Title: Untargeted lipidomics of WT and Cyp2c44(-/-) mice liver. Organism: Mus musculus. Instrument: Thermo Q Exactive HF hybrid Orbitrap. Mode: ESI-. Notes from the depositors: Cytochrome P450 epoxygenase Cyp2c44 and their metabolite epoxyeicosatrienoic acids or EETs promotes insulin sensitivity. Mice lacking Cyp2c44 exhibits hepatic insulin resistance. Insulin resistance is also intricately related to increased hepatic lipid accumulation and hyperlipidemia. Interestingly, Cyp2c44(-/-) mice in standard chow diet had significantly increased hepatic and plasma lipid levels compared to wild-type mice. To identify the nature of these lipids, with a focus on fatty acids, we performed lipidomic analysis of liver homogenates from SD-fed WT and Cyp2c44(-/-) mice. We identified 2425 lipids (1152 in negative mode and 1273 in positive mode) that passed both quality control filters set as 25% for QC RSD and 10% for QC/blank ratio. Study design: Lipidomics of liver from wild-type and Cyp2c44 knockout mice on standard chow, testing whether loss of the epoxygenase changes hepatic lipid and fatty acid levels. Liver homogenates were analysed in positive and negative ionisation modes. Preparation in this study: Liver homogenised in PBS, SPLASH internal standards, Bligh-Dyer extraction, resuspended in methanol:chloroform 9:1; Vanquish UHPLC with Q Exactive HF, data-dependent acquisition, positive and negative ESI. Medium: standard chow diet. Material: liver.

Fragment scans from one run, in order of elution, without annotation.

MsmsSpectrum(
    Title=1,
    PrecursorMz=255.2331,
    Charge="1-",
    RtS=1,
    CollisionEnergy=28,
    peak_mz=[255.190, 255.199, 255.233, 255.298],
    intensity=[1, 2, 100, 1]
)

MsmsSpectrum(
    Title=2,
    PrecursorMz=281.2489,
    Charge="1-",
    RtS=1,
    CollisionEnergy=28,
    peak_mz=[217.180, 281.249],
    intensity=[1, 100]
)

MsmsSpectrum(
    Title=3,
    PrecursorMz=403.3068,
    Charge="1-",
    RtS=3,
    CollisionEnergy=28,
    peak_mz=[61.097, 100.072, 105.480, 216.038, 261.648, 267.478],
    intensity=[33, 37, 35, 100, 38, 44]
)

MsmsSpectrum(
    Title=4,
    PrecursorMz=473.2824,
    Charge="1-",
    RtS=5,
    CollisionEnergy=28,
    peak_mz=[57.335, 111.527, 216.387, 300.960, 341.375, 473.283],
    intensity=[3, 3, 7, 5, 3, 100]
)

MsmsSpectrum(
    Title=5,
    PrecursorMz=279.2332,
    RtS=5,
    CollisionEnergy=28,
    peak_mz=[216.227, 279.233],
    intensity=[1, 100]
)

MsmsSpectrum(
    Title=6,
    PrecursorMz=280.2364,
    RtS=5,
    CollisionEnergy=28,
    peak_mz=[70.058, 81.004, 103.023, 280.237],
    intensity=[1, 1, 1, 100]
)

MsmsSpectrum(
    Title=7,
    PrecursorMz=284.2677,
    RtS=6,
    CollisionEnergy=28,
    peak_mz=[59.014, 99.045, 267.197, 284.268],
    intensity=[2, 2, 2, 100]
)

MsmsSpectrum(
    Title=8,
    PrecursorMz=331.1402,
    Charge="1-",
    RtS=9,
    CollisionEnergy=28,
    peak_mz=[53.994, 79.889, 171.104, 217.170, 217.191, 262.718, 300.981, 313.237],
    intensity=[50, 48, 60, 61, 92, 63, 63, 100]
)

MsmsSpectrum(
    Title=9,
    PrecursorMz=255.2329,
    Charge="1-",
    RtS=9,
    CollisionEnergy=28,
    peak_mz=[63.807, 255.233],
    intensity=[1, 100]
)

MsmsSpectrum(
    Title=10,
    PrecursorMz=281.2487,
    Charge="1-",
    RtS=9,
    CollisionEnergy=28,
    peak_mz=[70.311, 281.249],
    intensity=[1, 100]
)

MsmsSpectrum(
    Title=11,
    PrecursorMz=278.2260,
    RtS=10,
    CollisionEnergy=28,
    peak_mz=[73.737, 91.258, 117.206, 215.517],
    intensity=[33, 40, 37, 100]
)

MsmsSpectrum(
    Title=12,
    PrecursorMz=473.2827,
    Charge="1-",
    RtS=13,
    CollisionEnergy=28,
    peak_mz=[139.882, 300.948, 371.103, 386.871, 473.283],
    intensity=[2, 3, 2, 2, 100]
)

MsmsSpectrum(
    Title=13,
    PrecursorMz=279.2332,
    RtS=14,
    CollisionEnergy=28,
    peak_mz=[101.119, 279.233],
    intensity=[1, 100]
)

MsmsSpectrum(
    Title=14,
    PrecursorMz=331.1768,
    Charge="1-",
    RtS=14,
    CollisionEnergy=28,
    peak_mz=[67.970, 83.871, 87.009, 131.937, 144.177, 171.103, 191.048, 228.971, 300.960, 313.239],
    intensity=[26, 26, 36, 26, 26, 67, 28, 32, 40, 100]
)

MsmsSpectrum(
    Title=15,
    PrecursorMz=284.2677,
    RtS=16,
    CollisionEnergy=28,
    peak_mz=[59.014, 69.034, 71.013, 87.009, 120.918, 152.853, 216.986, 266.185, 267.196, 284.268],
    intensity=[2, 1, 1, 1, 1, 1, 1, 2, 2, 100]
)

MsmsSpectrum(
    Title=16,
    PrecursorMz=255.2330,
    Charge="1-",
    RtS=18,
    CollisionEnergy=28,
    peak_mz=[255.208, 255.233, 255.298],
    intensity=[2, 100, 1]
)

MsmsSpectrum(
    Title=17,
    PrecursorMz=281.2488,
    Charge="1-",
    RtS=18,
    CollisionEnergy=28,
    peak_mz=[281.174, 281.249],
    intensity=[1, 100]
)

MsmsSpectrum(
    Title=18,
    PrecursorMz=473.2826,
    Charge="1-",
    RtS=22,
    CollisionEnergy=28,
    peak_mz=[192.845, 215.211, 215.233, 300.976, 473.283],
    intensity=[2, 2, 4, 2, 100]
)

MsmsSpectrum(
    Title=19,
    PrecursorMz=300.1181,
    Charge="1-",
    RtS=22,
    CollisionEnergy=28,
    peak_mz=[59.014, 255.233, 265.181, 283.192],
    intensity=[4, 100, 7, 4]
)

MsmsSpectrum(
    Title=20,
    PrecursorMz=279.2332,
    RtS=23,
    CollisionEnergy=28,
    peak_mz=[261.221, 279.233],
    intensity=[1, 100]
)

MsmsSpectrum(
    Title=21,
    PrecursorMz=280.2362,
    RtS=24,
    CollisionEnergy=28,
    peak_mz=[57.035, 59.014, 61.988, 70.058, 85.030, 195.139, 227.983, 262.225, 263.130, 280.237],
    intensity=[1, 1, 1, 1, 1, 1, 2, 1, 1, 100]
)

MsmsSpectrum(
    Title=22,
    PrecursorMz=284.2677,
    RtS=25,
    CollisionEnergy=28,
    peak_mz=[59.014, 83.050, 85.029, 87.009, 99.046, 105.855, 216.989, 266.186, 267.197, 284.268],
    intensity=[2, 1, 1, 1, 1, 1, 1, 2, 3, 100]
)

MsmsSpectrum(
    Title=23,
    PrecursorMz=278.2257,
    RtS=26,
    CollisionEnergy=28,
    peak_mz=[217.194, 221.154],
    intensity=[96, 100]
)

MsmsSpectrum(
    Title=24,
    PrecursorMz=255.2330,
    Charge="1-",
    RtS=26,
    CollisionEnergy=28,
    peak_mz=[63.807, 255.233],
    intensity=[1, 100]
)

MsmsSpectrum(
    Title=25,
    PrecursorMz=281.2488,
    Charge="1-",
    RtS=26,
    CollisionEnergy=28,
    peak_mz=[281.249, 281.320],
    intensity=[100, 1]
)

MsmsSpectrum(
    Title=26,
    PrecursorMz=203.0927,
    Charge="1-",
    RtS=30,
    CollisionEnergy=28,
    peak_mz=[59.014, 69.034, 71.013, 73.029, 83.050, 95.051, 123.082, 134.038, 159.103, 203.089],
    intensity=[79, 29, 27, 27, 35, 100, 41, 31, 28, 59]
)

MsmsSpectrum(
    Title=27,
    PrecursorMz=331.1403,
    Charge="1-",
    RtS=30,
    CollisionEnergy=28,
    peak_mz=[145.103, 154.876, 171.102, 215.029, 300.977, 313.238],
    intensity=[37, 29, 51, 100, 42, 89]
)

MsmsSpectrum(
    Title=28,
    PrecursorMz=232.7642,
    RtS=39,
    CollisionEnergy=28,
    peak_mz=[132.868, 134.866, 232.764],
    intensity=[75, 100, 35]
)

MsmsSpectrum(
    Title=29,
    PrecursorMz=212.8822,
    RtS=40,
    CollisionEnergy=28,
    peak_mz=[68.995, 112.986, 118.895, 141.895, 151.113, 168.893, 168.990, 169.087, 169.123, 212.882],
    intensity=[7, 27, 56, 5, 3, 7, 100, 4, 5, 30]
)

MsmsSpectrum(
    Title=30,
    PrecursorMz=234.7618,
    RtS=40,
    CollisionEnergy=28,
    peak_mz=[132.868, 134.866, 136.863, 234.762],
    intensity=[17, 100, 44, 42]
)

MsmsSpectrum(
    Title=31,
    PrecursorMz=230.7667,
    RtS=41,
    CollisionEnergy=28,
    peak_mz=[59.014, 132.868, 184.951, 230.767],
    intensity=[5, 100, 12, 22]
)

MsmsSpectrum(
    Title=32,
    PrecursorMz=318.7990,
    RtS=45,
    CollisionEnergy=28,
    peak_mz=[59.069, 61.988, 128.879, 160.979, 172.868, 217.205, 233.751, 273.132],
    intensity=[6, 10, 100, 8, 99, 12, 9, 9]
)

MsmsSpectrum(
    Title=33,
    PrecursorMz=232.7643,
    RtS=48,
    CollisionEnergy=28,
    peak_mz=[99.927, 132.868, 134.866, 175.943, 176.943, 188.942, 214.798, 232.764],
    intensity=[3, 73, 100, 4, 4, 5, 7, 39]
)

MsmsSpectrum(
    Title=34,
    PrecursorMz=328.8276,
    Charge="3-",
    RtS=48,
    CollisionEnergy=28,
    peak_mz=[87.009, 94.918, 112.986, 136.910, 138.907, 143.071, 180.900, 182.897, 217.494, 283.264],
    intensity=[9, 16, 12, 17, 100, 14, 10, 72, 7, 6]
)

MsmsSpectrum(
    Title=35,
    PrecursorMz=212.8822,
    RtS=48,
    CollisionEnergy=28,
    peak_mz=[68.995, 112.986, 118.895, 168.893, 168.990, 212.882],
    intensity=[4, 14, 32, 5, 100, 20]
)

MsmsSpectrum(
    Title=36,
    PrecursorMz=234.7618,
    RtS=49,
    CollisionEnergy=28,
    peak_mz=[132.868, 134.866, 136.863, 214.817, 234.762],
    intensity=[20, 100, 52, 8, 46]
)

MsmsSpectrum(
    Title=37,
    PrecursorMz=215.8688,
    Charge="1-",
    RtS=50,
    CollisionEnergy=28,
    peak_mz=[59.014, 125.874, 126.881, 153.129, 157.863, 171.103, 188.895, 197.118],
    intensity=[4, 100, 5, 3, 15, 6, 5, 3]
)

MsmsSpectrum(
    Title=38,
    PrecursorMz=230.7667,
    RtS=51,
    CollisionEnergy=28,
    peak_mz=[59.014, 97.030, 125.873, 132.868, 184.950, 187.943, 230.767],
    intensity=[8, 3, 4, 100, 11, 3, 22]
)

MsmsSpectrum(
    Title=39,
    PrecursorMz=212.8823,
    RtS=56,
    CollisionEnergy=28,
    peak_mz=[68.995, 112.986, 118.895, 168.892, 168.990, 169.087, 169.124, 212.882],
    intensity=[5, 18, 33, 5, 100, 3, 4, 16]
)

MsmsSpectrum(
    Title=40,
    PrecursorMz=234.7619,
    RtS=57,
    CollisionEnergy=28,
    peak_mz=[132.868, 134.866, 136.863, 214.828, 234.762],
    intensity=[19, 100, 46, 7, 36]
)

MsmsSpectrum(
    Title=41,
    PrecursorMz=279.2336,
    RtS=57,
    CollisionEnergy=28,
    peak_mz=[223.256, 279.233],
    intensity=[2, 100]
)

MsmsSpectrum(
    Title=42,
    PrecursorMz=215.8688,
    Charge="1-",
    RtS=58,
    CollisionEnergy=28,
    peak_mz=[59.014, 125.874, 126.881, 153.129, 157.863, 171.103, 197.118],
    intensity=[4, 100, 3, 4, 18, 6, 3]
)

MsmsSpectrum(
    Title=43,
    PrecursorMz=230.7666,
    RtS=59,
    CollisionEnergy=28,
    peak_mz=[59.014, 87.009, 97.066, 125.874, 132.868, 175.942, 181.897, 184.951, 217.219, 230.767],
    intensity=[8, 3, 3, 5, 100, 4, 4, 12, 4, 22]
)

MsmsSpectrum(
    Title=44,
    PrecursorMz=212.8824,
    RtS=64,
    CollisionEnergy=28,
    peak_mz=[68.995, 112.986, 118.895, 168.892, 168.990, 169.087, 212.882],
    intensity=[5, 13, 26, 4, 100, 5, 13]
)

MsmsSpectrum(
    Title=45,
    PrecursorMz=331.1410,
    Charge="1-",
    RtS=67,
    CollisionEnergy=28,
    peak_mz=[59.014, 87.009, 99.045, 112.986, 124.940, 136.870, 258.822, 295.130, 331.138],
    intensity=[98, 70, 35, 100, 36, 31, 68, 38, 77]
)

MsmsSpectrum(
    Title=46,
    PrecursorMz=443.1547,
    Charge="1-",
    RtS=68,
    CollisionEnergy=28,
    peak_mz=[60.912, 61.988, 68.995, 87.009, 112.098, 112.986, 217.212, 217.233, 225.145, 300.952],
    intensity=[7, 8, 44, 7, 8, 100, 9, 14, 8, 11]
)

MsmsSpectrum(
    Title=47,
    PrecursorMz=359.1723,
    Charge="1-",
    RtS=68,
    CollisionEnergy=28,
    peak_mz=[59.014, 68.995, 87.009, 112.986, 113.061, 215.264, 255.742, 300.975, 313.168, 359.171],
    intensity=[71, 54, 64, 81, 38, 60, 24, 38, 35, 100]
)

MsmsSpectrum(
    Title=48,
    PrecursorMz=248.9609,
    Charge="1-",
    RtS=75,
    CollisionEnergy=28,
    peak_mz=[112.986],
    intensity=[100]
)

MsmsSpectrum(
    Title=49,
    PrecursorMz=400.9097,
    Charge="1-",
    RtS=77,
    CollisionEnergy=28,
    peak_mz=[87.009, 112.986, 114.990, 129.977, 135.032, 180.974, 217.221, 248.962, 267.074, 335.063],
    intensity=[4, 100, 8, 5, 16, 8, 5, 15, 68, 30]
)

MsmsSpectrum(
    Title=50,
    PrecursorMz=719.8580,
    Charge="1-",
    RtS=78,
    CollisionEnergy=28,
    peak_mz=[102.957, 112.986, 170.944, 180.973, 238.933, 248.961, 300.965, 306.921, 316.947, 384.935],
    intensity=[34, 100, 6, 11, 18, 23, 18, 10, 17, 5]
)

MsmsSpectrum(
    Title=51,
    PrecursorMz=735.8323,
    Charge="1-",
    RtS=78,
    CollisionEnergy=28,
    peak_mz=[102.957, 112.986, 124.008, 180.973, 191.995, 238.932, 248.960, 300.947, 316.949, 463.947],
    intensity=[25, 100, 7, 15, 24, 11, 21, 13, 15, 8]
)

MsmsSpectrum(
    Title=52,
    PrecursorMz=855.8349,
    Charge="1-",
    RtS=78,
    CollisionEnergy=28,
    peak_mz=[102.957, 112.986, 180.974, 238.931, 248.961, 300.957, 306.919, 316.948, 374.908, 384.933],
    intensity=[28, 100, 12, 17, 32, 14, 14, 18, 8, 7]
)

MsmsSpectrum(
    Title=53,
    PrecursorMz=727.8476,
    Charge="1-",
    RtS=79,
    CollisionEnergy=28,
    peak_mz=[102.957, 104.954, 112.986, 180.973, 238.932, 248.961, 306.920, 316.949, 384.936],
    intensity=[25, 3, 100, 12, 10, 22, 9, 18, 6]
)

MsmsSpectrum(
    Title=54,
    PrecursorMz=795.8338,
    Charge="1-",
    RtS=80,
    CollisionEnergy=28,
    peak_mz=[102.957, 104.954, 112.986, 180.973, 238.932, 248.961, 306.921, 316.948, 374.908, 384.936],
    intensity=[23, 5, 100, 19, 12, 30, 11, 19, 4, 8]
)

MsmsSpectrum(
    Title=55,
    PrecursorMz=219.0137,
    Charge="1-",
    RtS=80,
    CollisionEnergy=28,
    peak_mz=[135.032, 151.026],
    intensity=[6, 100]
)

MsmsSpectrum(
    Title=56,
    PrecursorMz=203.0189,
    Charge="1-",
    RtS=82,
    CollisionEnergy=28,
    peak_mz=[92.026, 135.032],
    intensity=[3, 100]
)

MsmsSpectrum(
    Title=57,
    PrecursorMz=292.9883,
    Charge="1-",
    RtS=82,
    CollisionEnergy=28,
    peak_mz=[89.025, 112.986, 157.013, 157.037, 225.001, 292.989],
    intensity=[17, 4, 100, 3, 67, 5]
)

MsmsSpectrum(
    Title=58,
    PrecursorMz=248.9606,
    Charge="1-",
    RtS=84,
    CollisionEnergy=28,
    peak_mz=[112.986],
    intensity=[100]
)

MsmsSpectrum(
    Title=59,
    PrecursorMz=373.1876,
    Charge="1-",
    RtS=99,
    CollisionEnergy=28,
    peak_mz=[57.035, 59.014, 73.029, 87.009, 95.051, 97.066, 99.045, 113.061, 139.077, 143.072],
    intensity=[54, 52, 21, 100, 22, 46, 36, 31, 21, 43]
)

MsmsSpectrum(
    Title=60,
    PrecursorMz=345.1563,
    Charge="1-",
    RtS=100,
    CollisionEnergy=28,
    peak_mz=[57.035, 59.014, 73.029, 87.009, 97.066, 99.045, 113.061, 151.027, 299.150, 345.152],
    intensity=[86, 99, 38, 59, 53, 90, 55, 77, 48, 100]
)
